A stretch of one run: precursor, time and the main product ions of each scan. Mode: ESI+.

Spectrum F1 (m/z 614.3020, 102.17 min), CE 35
192.974: 5
281.233: 5
307.354: 31
369.391: 8
425.410: 8
441.388: 15
485.382: 6
514.650: 8
525.590: 8
532.046: 5
540.786: 9
545.078: 8
551.282: 7
553.457: 13
555.542: 15
557.377: 9
558.538: 5
567.594: 28
568.465: 9
569.509: 9
570.656: 6
577.834: 6
582.684: 11
583.597: 8
585.581: 17
595.487: 100
596.598: 23
597.586: 11

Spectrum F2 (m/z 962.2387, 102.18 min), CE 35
403.346: 11
557.615: 10
573.601: 12
586.573: 10
590.788: 9
610.477: 11
643.754: 9
649.459: 14
654.875: 13
667.481: 11
685.105: 10
689.676: 11
719.511: 10
806.576: 11
818.900: 18
832.554: 15
845.667: 27
860.951: 12
870.702: 9
885.587: 9
894.552: 15
901.473: 19
917.615: 26
925.904: 34
929.588: 33
931.878: 19
943.702: 100
944.648: 84

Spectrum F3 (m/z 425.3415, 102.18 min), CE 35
173.190: 7
181.161: 6
183.127: 8
215.081: 16
237.214: 8
241.213: 8
253.191: 7
267.239: 7
269.335: 6
281.264: 8
285.348: 8
287.320: 7
295.323: 8
297.269: 27
299.196: 6
305.264: 16
323.252: 21
327.336: 7
341.407: 24
365.342: 8
367.334: 6
379.439: 6
380.421: 6
389.328: 19
394.378: 6
397.446: 13
406.335: 16
407.367: 100

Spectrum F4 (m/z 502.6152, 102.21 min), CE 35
185.948: 12
250.153: 13
252.200: 16
298.320: 11
309.321: 11
334.265: 14
345.308: 11
350.367: 10
357.201: 9
361.360: 20
364.101: 11
370.754: 9
403.079: 9
404.791: 15
415.817: 12
425.923: 9
442.451: 15
443.436: 12
444.371: 15
446.470: 9
447.478: 12
460.405: 10
469.278: 11
473.369: 8
474.510: 11
475.379: 27
484.492: 100
485.461: 62

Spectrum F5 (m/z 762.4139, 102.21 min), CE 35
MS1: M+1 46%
390.457: 11
392.245: 100
409.357: 21
415.345: 10
417.413: 9
419.282: 8
432.400: 8
433.330: 16
443.445: 10
456.522: 10
461.359: 20
477.374: 9
500.305: 13
507.323: 12
517.905: 26
518.589: 17
535.202: 8
544.349: 17
584.258: 10
592.390: 22
594.433: 9
610.444: 53
659.433: 15
674.653: 8
687.529: 35
743.635: 12
744.562: 41
745.603: 8

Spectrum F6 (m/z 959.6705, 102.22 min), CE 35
395.388: 16
561.194: 9
575.696: 9
586.761: 14
590.403: 15
628.355: 13
645.446: 10
669.321: 9
701.712: 14
732.105: 16
737.022: 11
742.474: 10
767.141: 12
785.793: 18
806.988: 13
813.386: 9
825.480: 12
828.680: 14
834.970: 16
857.803: 9
868.279: 11
882.357: 10
890.315: 10
896.798: 11
898.723: 33
911.817: 15
940.994: 100
941.944: 52

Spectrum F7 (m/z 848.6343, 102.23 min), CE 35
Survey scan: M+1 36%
322.214: 16
383.452: 33
428.669: 20
461.181: 17
473.070: 11
508.254: 19
592.786: 13
617.146: 12
629.783: 25
635.334: 58
641.550: 19
651.767: 23
685.839: 12
687.605: 17
721.504: 29
729.902: 14
731.875: 13
734.262: 11
755.456: 12
758.898: 12
773.695: 16
802.823: 26
811.682: 24
817.958: 22
829.726: 100
830.835: 98
831.838: 55
835.684: 11

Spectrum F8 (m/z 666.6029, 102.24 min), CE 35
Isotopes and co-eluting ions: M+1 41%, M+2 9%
258.084: 31
336.234: 34
371.371: 27
381.177: 30
428.313: 27
438.456: 41
453.385: 48
464.331: 28
467.416: 37
469.443: 21
495.763: 19
496.470: 21
497.946: 46
524.271: 27
526.511: 33
535.631: 70
536.598: 50
581.637: 70
605.420: 27
610.687: 29
620.403: 70
622.536: 24
638.269: 18
646.464: 35
647.978: 81
648.601: 100
649.867: 47
652.403: 19

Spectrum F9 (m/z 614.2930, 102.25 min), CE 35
251.289: 10
283.105: 9
311.244: 8
371.314: 12
407.399: 10
415.307: 8
423.465: 7
443.524: 8
481.454: 7
483.350: 9
487.400: 9
499.357: 7
522.359: 11
539.031: 12
539.664: 7
545.346: 9
553.585: 9
555.327: 25
567.461: 13
568.540: 16
569.577: 17
570.676: 8
582.614: 9
585.623: 10
595.568: 100
596.607: 47
597.524: 7
605.313: 12

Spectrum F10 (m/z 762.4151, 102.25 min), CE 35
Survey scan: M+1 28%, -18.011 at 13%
332.109: 12
348.228: 11
350.307: 16
364.436: 16
374.236: 17
392.419: 100
409.293: 11
432.335: 9
433.358: 15
443.268: 10
461.233: 29
500.476: 11
501.455: 10
517.481: 9
518.500: 23
534.923: 12
544.448: 10
574.481: 13
584.668: 13
592.323: 17
610.447: 65
641.523: 18
686.989: 15
687.645: 70
704.074: 9
717.094: 15
743.359: 20
744.603: 67

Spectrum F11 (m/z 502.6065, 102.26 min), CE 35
204.221: 8
266.215: 10
275.282: 8
290.274: 9
302.246: 9
303.272: 11
306.277: 15
317.089: 7
331.298: 30
335.319: 6
343.720: 12
362.307: 10
364.400: 14
375.193: 16
441.454: 17
442.394: 19
445.695: 23
446.297: 11
458.429: 11
459.389: 23
460.562: 10
467.022: 14
471.490: 6
473.495: 9
475.016: 15
475.707: 9
484.446: 100
485.539: 29

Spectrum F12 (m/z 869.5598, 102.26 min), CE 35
275.199: 17
410.405: 15
496.981: 11
519.136: 11
533.843: 11
574.391: 13
613.533: 11
615.157: 16
641.367: 12
673.384: 16
677.567: 16
680.932: 20
686.932: 33
689.606: 13
718.848: 18
723.569: 14
739.748: 12
745.365: 16
766.422: 12
808.709: 11
809.859: 23
810.465: 13
811.988: 15
822.741: 13
835.732: 35
836.564: 20
850.643: 100
851.753: 45

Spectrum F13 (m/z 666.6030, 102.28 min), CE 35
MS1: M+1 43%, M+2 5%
224.147: 10
311.387: 10
335.228: 14
368.277: 20
378.369: 14
383.211: 16
386.365: 11
410.373: 10
411.463: 18
452.443: 21
480.746: 15
482.045: 11
530.470: 22
549.584: 14
553.744: 12
554.743: 30
579.487: 13
594.896: 22
595.625: 12
598.074: 23
610.321: 16
621.731: 12
638.860: 13
639.709: 38
647.718: 14
648.614: 100
649.671: 46
651.480: 31

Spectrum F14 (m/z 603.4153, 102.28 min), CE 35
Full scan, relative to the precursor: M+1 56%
310.309: 6
321.322: 5
328.192: 5
330.149: 5
345.245: 6
371.275: 7
389.458: 6
400.184: 6
411.362: 7
424.723: 5
425.489: 7
426.440: 10
435.432: 8
448.532: 5
451.364: 19
459.437: 14
469.379: 5
473.387: 6
477.313: 16
539.471: 5
543.556: 5
545.561: 9
557.669: 5
561.680: 7
567.675: 10
584.506: 39
585.455: 100
586.564: 10

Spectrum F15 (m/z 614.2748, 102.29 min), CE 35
275.226: 9
291.253: 7
337.234: 9
351.027: 8
355.258: 13
357.072: 9
367.411: 6
383.220: 7
390.325: 6
409.388: 6
415.216: 9
417.444: 7
441.525: 6
479.285: 10
500.579: 7
525.466: 7
539.432: 10
553.518: 16
555.115: 15
567.508: 7
568.480: 11
577.734: 8
581.488: 9
582.548: 8
585.480: 7
595.473: 100
596.582: 22
597.508: 10

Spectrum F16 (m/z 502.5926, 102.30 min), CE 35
166.174: 12
211.228: 12
249.215: 25
266.011: 10
267.235: 10
281.188: 12
305.168: 20
346.290: 9
347.150: 9
348.322: 9
359.968: 11
366.308: 10
389.460: 12
390.230: 8
406.925: 13
418.411: 13
443.218: 20
445.742: 11
456.690: 22
459.491: 27
460.203: 11
463.130: 10
470.425: 10
474.499: 28
475.275: 29
484.487: 100
485.498: 49
486.150: 9

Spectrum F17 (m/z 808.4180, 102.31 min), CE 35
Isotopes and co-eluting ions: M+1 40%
259.257: 2
274.999: 1
304.322: 1
388.151: 3
405.357: 3
420.360: 2
430.352: 1
431.315: 3
463.386: 5
491.290: 10
501.504: 3
506.511: 1
516.385: 2
534.509: 4
548.272: 4
549.289: 2
566.335: 100
577.766: 2
578.479: 3
613.569: 8
630.098: 4
705.387: 5
715.700: 2
733.564: 11
762.500: 2
764.708: 3
789.605: 5
790.428: 6

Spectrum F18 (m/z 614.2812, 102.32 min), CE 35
283.322: 15
297.106: 8
319.367: 20
333.333: 8
351.345: 9
411.234: 9
413.125: 13
415.097: 10
425.251: 12
429.278: 8
483.364: 13
499.269: 11
513.616: 14
529.501: 11
530.433: 10
554.563: 16
555.495: 21
565.642: 8
567.622: 33
569.504: 11
577.307: 11
578.626: 15
581.297: 10
585.634: 17
586.478: 10
595.429: 100
596.375: 52
597.445: 14

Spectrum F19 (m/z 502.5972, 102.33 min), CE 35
217.150: 21
251.175: 21
254.261: 18
271.163: 13
297.882: 12
315.217: 25
323.144: 13
327.089: 16
330.129: 12
357.347: 15
364.447: 37
365.341: 15
368.150: 15
400.832: 12
430.500: 24
435.476: 17
443.380: 44
444.433: 31
445.400: 18
456.297: 23
458.663: 27
466.696: 15
470.876: 18
473.580: 13
474.497: 24
475.566: 33
484.468: 100
485.295: 53

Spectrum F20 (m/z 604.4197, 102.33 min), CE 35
281.349: 3
325.349: 3
327.321: 3
351.358: 3
360.360: 3
374.267: 4
386.391: 3
417.072: 3
425.412: 2
428.772: 3
447.538: 4
449.402: 3
451.420: 6
459.258: 8
473.497: 3
475.446: 3
477.500: 6
526.569: 3
543.483: 4
545.496: 11
557.596: 6
558.624: 3
561.645: 3
567.488: 8
568.447: 6
575.114: 4
585.466: 100
586.551: 20

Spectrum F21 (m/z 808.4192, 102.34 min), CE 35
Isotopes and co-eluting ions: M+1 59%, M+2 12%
388.358: 3
403.443: 1
405.481: 3
430.489: 2
431.380: 3
491.135: 11
501.659: 2
516.240: 1
517.198: 2
518.579: 2
534.454: 2
542.509: 2
548.451: 7
549.269: 3
559.788: 2
560.498: 3
566.437: 100
578.418: 5
593.805: 1
612.644: 1
613.461: 6
630.374: 5
705.516: 6
733.509: 9
734.455: 1
738.173: 1
789.950: 4
790.683: 7

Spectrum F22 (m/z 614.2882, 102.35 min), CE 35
237.031: 6
282.325: 18
283.185: 7
425.185: 8
431.700: 6
439.465: 9
445.448: 10
461.421: 8
469.305: 10
487.545: 9
499.355: 8
501.450: 6
509.813: 6
515.455: 8
539.539: 7
541.722: 10
543.829: 7
546.503: 8
554.440: 10
555.692: 8
557.432: 6
564.140: 6
567.574: 22
568.494: 25
581.456: 16
595.531: 100
596.528: 50
597.640: 13

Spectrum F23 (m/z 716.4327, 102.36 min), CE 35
305.199: 21
386.082: 28
422.391: 23
449.416: 24
455.454: 29
492.449: 59
520.499: 40
530.271: 20
547.362: 29
548.277: 22
561.599: 18
562.915: 23
569.790: 49
577.140: 24
597.627: 19
598.459: 22
618.571: 47
625.799: 26
627.665: 27
633.120: 19
656.808: 21
670.937: 30
673.142: 30
680.633: 21
682.445: 21
697.810: 100
698.800: 95
702.001: 39

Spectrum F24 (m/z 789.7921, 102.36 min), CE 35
360.994: 27
399.148: 23
476.137: 23
488.574: 23
515.430: 37
517.523: 26
522.507: 36
545.654: 27
577.543: 23
621.643: 38
629.704: 24
659.555: 53
664.411: 21
669.535: 25
701.639: 38
702.655: 23
729.598: 34
731.663: 100
733.690: 33
744.340: 37
745.749: 87
753.300: 72
754.561: 30
761.101: 25
762.020: 39
770.428: 44
772.338: 60
773.002: 36

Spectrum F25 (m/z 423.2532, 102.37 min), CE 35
195.114: 10
221.160: 23
225.034: 9
229.150: 9
231.155: 9
239.219: 14
241.188: 11
249.110: 39
253.176: 16
263.298: 14
265.205: 16
281.242: 52
293.268: 10
317.272: 16
319.265: 9
335.373: 11
337.338: 9
351.346: 9
363.303: 18
365.275: 13
377.277: 34
379.322: 39
387.277: 16
391.301: 80
393.428: 55
395.458: 22
404.757: 40
405.387: 100

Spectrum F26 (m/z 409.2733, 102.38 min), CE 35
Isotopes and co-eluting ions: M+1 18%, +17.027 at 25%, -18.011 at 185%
159.120: 2
183.038: 2
191.172: 2
195.109: 2
215.146: 2
220.991: 1
225.057: 2
239.171: 1
241.141: 1
243.094: 6
257.300: 1
265.184: 1
277.234: 2
317.364: 1
333.367: 4
351.285: 9
353.333: 1
363.302: 2
373.217: 3
377.344: 3
381.355: 1
391.260: 100
392.297: 2

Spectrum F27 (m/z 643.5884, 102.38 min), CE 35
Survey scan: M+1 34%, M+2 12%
267.234: 6
317.292: 8
349.415: 6
389.265: 7
409.089: 8
414.259: 12
418.448: 8
500.488: 6
515.509: 9
523.403: 11
527.331: 7
559.726: 8
568.457: 6
576.674: 6
583.477: 8
584.499: 23
585.473: 12
586.537: 24
587.498: 7
600.315: 7
601.400: 9
602.533: 14
612.576: 12
615.480: 7
625.257: 14
626.324: 100
627.535: 17
643.592: 33

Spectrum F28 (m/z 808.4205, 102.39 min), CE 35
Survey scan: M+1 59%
259.187: 2
388.477: 5
400.291: 2
403.368: 3
420.174: 2
431.429: 3
491.370: 11
501.496: 4
534.210: 6
548.403: 6
549.480: 3
560.403: 5
561.504: 2
566.328: 100
567.437: 31
578.390: 5
612.967: 3
613.621: 8
631.460: 2
687.686: 3
705.574: 2
733.446: 12
734.555: 5
738.604: 2
764.736: 2
790.502: 9
791.436: 5
792.065: 3

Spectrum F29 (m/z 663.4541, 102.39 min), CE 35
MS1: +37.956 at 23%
341.227: 3
410.369: 4
416.687: 3
476.454: 5
495.378: 16
497.917: 35
498.918: 4
507.398: 5
517.812: 6
527.164: 6
546.579: 6
547.634: 4
551.412: 56
556.522: 4
602.809: 3
604.732: 4
605.962: 7
607.254: 100
607.912: 13
617.804: 6
618.830: 6
635.611: 3
644.651: 20
645.657: 17
646.638: 3
648.454: 5
653.815: 8
654.863: 10

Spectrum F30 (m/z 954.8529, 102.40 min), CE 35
431.430: 4
432.468: 5
433.442: 3
435.197: 5
450.443: 3
451.204: 3
482.408: 3
525.512: 2
531.256: 4
653.685: 3
660.725: 3
698.216: 5
699.678: 9
700.717: 2
703.686: 9
709.565: 3
739.565: 6
743.556: 4
800.310: 5
893.923: 5
894.868: 3
896.958: 3
898.935: 3
908.022: 4
922.759: 4
935.958: 11
937.857: 100
939.044: 8

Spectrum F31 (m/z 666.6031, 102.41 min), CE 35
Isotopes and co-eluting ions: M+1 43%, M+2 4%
203.119: 16
217.140: 14
290.259: 14
319.156: 12
335.237: 13
367.441: 16
387.192: 17
393.044: 13
406.739: 12
459.390: 15
480.459: 13
487.576: 16
502.548: 14
509.504: 14
524.544: 36
540.309: 13
595.831: 29
599.709: 59
609.053: 36
611.650: 16
623.743: 22
625.427: 92
631.736: 19
635.510: 42
643.424: 37
648.775: 85
649.526: 100
650.776: 35

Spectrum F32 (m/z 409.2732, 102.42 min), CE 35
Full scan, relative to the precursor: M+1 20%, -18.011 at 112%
183.132: 1
191.078: 2
195.163: 1
215.198: 1
225.174: 2
241.130: 1
243.240: 4
277.234: 2
333.407: 2
349.313: 1
351.354: 7
363.359: 1
373.337: 2
377.336: 2
381.438: 1
391.288: 100
392.386: 2

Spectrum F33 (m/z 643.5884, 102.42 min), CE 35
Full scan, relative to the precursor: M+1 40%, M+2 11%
201.108: 9
215.187: 9
309.207: 9
310.375: 7
343.302: 9
386.214: 10
392.452: 9
394.006: 10
417.374: 8
433.025: 15
435.420: 11
444.176: 8
501.883: 8
514.627: 14
532.729: 12
546.447: 16
564.266: 8
583.995: 14
584.767: 24
585.837: 31
598.539: 18
599.446: 9
609.061: 11
615.683: 11
625.685: 66
626.519: 100
627.702: 32
628.359: 9

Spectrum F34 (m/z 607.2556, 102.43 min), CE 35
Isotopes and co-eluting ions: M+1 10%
454.504: 1
475.488: 1
487.373: 4
501.446: 1
519.352: 16
529.343: 4
533.388: 3
546.252: 2
547.369: 100
548.370: 6
561.395: 3
574.409: 3
575.351: 4
579.359: 94
580.343: 8
588.579: 5
589.432: 7

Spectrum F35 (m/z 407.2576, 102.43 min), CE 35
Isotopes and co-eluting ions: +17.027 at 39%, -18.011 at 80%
221.208: 6
223.223: 8
237.209: 7
239.248: 9
241.145: 7
249.126: 9
251.273: 7
253.196: 12
263.264: 8
267.151: 8
279.246: 12
287.211: 13
291.353: 7
295.208: 7
299.277: 8
305.331: 11
309.263: 7
319.247: 8
347.324: 16
349.328: 19
351.404: 7
361.240: 26
363.332: 7
365.340: 15
371.335: 11
379.418: 25
388.329: 15
389.351: 100

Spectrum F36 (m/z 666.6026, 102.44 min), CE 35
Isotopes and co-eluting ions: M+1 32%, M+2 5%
280.190: 9
293.325: 7
327.156: 10
354.855: 7
385.398: 19
403.739: 20
407.297: 12
415.223: 15
439.496: 9
443.258: 11
516.294: 9
517.790: 12
524.079: 8
540.605: 29
550.513: 10
553.307: 7
555.348: 7
565.492: 19
579.528: 13
599.359: 9
611.464: 8
625.611: 23
629.634: 7
636.650: 14
637.644: 7
648.951: 100
649.690: 80
650.556: 27

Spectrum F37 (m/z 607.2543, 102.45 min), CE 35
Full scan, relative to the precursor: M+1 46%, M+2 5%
454.259: 1
473.341: 1
474.485: 1
487.348: 5
501.418: 1
506.359: 1
519.343: 16
529.258: 3
533.371: 3
534.420: 1
547.354: 100
548.388: 8
561.432: 3
574.417: 2
575.415: 5
579.398: 96
580.461: 8
588.692: 5
589.495: 6

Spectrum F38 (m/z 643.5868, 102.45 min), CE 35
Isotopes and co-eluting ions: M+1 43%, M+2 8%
253.235: 7
256.273: 9
279.272: 8
281.118: 10
282.298: 10
297.145: 12
322.980: 7
341.241: 15
409.658: 9
424.409: 12
425.486: 7
457.330: 7
478.580: 7
515.317: 8
527.104: 13
554.996: 11
555.726: 16
581.498: 18
583.378: 21
585.587: 33
597.259: 11
599.557: 18
611.159: 11
612.338: 8
614.632: 10
624.680: 58
625.443: 100
626.572: 30

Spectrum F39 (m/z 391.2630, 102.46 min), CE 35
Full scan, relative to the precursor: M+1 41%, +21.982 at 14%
148.942: 10
159.050: 7
195.048: 8
197.199: 7
199.056: 18
203.031: 8
207.217: 6
213.212: 7
221.118: 6
225.226: 8
231.178: 10
235.144: 22
236.214: 30
237.222: 7
251.188: 5
261.185: 7
265.054: 6
279.178: 13
289.082: 7
293.287: 10
307.305: 10
333.355: 15
335.262: 55
345.377: 16
348.348: 46
355.242: 13
363.248: 100
373.306: 77

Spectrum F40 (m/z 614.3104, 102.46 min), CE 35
307.192: 16
385.257: 11
419.909: 11
427.232: 10
431.452: 10
441.374: 10
448.898: 16
459.564: 18
482.910: 16
486.545: 13
491.071: 27
493.179: 28
500.309: 10
525.354: 14
538.901: 14
539.565: 27
553.495: 32
554.368: 18
555.379: 14
565.672: 12
567.512: 24
568.406: 13
569.478: 20
577.227: 22
585.415: 14
595.635: 100
596.608: 50
597.563: 15

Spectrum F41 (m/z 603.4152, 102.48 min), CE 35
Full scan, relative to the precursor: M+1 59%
318.818: 7
343.174: 10
344.285: 7
361.374: 4
391.339: 5
409.415: 13
410.408: 5
425.362: 61
426.304: 100
427.466: 5
469.229: 6
471.221: 5
487.375: 6
519.363: 9
525.982: 6
539.728: 4
542.568: 10
543.506: 5
544.550: 11
545.476: 14
557.225: 5
558.620: 7
567.627: 12
569.605: 5
574.638: 7
584.519: 59
585.494: 79
586.493: 14

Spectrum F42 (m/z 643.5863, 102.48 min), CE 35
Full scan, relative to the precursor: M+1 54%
295.280: 7
336.320: 7
373.415: 7
414.349: 8
415.391: 21
425.381: 8
451.764: 7
471.149: 17
505.443: 8
513.513: 7
514.571: 11
541.358: 12
543.521: 9
548.296: 8
553.323: 8
559.318: 7
567.350: 8
583.704: 13
585.168: 15
585.792: 24
596.774: 25
599.657: 11
607.501: 15
612.471: 10
614.682: 14
624.855: 100
625.545: 82
626.410: 17

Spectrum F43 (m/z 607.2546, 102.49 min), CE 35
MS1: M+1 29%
475.280: 1
487.323: 5
488.501: 2
501.342: 1
519.401: 16
520.517: 7
529.245: 4
530.307: 1
534.344: 1
547.348: 100
548.396: 37
549.505: 3
551.348: 1
561.360: 4
562.495: 1
575.397: 5
576.434: 1
579.405: 93
580.384: 41
581.470: 1
589.345: 8
590.433: 3

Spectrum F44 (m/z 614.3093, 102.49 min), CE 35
221.247: 8
257.229: 12
353.410: 8
441.417: 24
458.849: 10
471.310: 9
487.376: 11
488.229: 9
492.183: 8
493.506: 15
495.706: 10
497.518: 8
499.798: 10
518.616: 9
521.761: 10
525.402: 15
539.510: 12
541.626: 10
553.568: 14
555.436: 24
567.661: 28
569.569: 17
577.732: 8
581.591: 13
586.842: 8
595.483: 100
596.436: 62
597.698: 12

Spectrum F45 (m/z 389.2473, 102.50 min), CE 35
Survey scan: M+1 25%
136.971: 2
182.979: 2
185.083: 3
193.224: 1
211.136: 4
213.214: 2
221.112: 2
235.198: 100
261.177: 3
263.169: 2
275.112: 2
276.254: 3
277.240: 2
279.268: 2
289.160: 2
290.167: 2
291.268: 1
303.285: 3
304.357: 3
305.250: 2
317.207: 2
318.217: 2
331.324: 1
347.392: 2
361.405: 7
370.293: 1
371.296: 5
374.436: 2

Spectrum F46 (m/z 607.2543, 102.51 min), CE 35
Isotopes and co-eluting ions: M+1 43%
487.344: 4
488.528: 1
501.378: 1
517.473: 1
519.381: 15
520.478: 7
529.373: 4
534.479: 1
547.365: 100
548.380: 40
549.513: 3
551.355: 2
561.333: 4
562.446: 2
575.454: 4
576.368: 1
579.405: 88
580.408: 37
581.520: 2
589.413: 7
590.416: 2

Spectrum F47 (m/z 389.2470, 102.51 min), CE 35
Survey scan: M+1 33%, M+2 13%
136.906: 2
185.107: 3
187.141: 2
193.131: 1
211.141: 4
213.205: 1
219.229: 1
221.121: 2
231.207: 1
235.157: 100
249.296: 2
261.155: 3
262.226: 2
263.213: 3
275.156: 2
276.147: 4
277.162: 3
279.221: 2
289.198: 3
291.243: 2
301.268: 2
303.208: 3
304.246: 5
305.285: 2
318.184: 2
347.419: 3
361.399: 6
371.256: 7

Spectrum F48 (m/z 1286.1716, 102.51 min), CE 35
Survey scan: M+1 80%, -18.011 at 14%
431.282: 24
454.549: 13
640.960: 11
735.668: 16
739.819: 9
743.686: 44
761.804: 16
845.595: 43
913.775: 7
938.078: 14
985.987: 29
1012.052: 34
1140.245: 9
1181.819: 9
1185.077: 100
1210.592: 18
1224.172: 7
1251.184: 42
1255.704: 20

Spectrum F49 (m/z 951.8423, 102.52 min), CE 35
377.157: 4
431.271: 16
485.338: 3
503.186: 5
620.753: 6
621.908: 4
639.693: 7
701.584: 18
704.792: 4
708.581: 6
760.503: 6
809.843: 6
831.539: 5
837.996: 3
849.968: 4
877.699: 4
888.915: 4
891.673: 7
893.895: 6
896.922: 5
905.247: 10
905.985: 4
915.611: 5
924.013: 4
932.993: 16
933.805: 32
935.198: 11
935.925: 100

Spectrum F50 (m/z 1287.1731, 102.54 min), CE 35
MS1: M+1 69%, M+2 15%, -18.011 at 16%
413.093: 13
457.664: 28
495.334: 13
506.587: 40
559.805: 17
839.717: 7
884.281: 13
888.892: 46
929.582: 8
943.734: 51
1000.916: 8
1033.259: 23
1067.580: 10
1073.224: 19
1132.527: 36
1149.054: 28
1157.280: 36
1168.708: 35
1241.242: 10
1269.069: 100
1269.730: 7

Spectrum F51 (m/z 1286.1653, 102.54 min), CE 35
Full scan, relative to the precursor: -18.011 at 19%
506.675: 100
658.555: 24
767.700: 83
801.783: 17
803.041: 40
810.521: 67
847.714: 98
894.065: 35
919.629: 58
978.839: 91
1015.844: 43
1026.880: 24
1067.108: 35
1096.508: 33
1109.895: 87
1139.899: 62
1161.299: 44
1203.885: 46
1240.383: 17
1241.942: 35
1245.620: 42
1267.952: 17
1270.278: 33

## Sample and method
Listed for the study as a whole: Petroselinum crispum, blank sample
Acquired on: LTQ-FT (Thermo Fisher Scientific)
This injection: organism: Petroselinum crispum; treatment: cultivation shelf grown; cultivar: Paramount; tissue: root
Dataset: LC-MS analysis of parsley
Accession: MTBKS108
